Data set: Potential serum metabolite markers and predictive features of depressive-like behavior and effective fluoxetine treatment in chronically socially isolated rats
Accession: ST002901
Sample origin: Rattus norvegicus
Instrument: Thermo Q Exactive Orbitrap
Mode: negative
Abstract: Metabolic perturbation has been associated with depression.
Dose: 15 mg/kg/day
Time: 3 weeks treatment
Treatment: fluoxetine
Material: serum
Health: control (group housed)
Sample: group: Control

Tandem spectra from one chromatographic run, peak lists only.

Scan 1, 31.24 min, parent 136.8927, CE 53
64.8649 631
93.0351 999
115.8934 724

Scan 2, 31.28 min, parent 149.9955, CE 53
60.1097 413
63.7567 450
78.7520 546
106.0064 472
122.5395 429
149.9954 999

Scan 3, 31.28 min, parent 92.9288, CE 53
57.1275 829
59.1921 937
76.1986 954
81.0967 947
89.7803 999
92.9286 949

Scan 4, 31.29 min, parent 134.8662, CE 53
54.9203 127
99.9267 368
134.8667 999

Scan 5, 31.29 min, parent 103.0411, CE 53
56.5645 817
59.4360 930
90.4614 948
93.7205 999

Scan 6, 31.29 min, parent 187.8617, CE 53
69.9608 727
125.0076 852
134.1454 941
151.9318 895
153.1642 999

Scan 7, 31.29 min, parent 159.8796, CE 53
51.3789 703
53.1316 818
54.8096 819
56.0989 845
57.2368 971
79.2031 855
115.6539 999
120.5317 872

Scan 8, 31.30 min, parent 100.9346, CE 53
51.3060 476
67.2438 516
91.9740 999
99.3461 666
100.9349 592

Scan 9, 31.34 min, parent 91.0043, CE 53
54.1646 924
54.7781 916
74.9296 999

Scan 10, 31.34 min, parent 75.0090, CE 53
50.6395 297
62.8430 371
75.0089 999

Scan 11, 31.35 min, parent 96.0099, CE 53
50.0033 542
61.0185 388
68.0141 999
79.1055 378
96.0102 455

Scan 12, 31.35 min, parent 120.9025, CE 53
55.6827 892
65.2418 895
70.4048 778
70.4263 981
72.1535 879
77.9356 999
100.0892 928
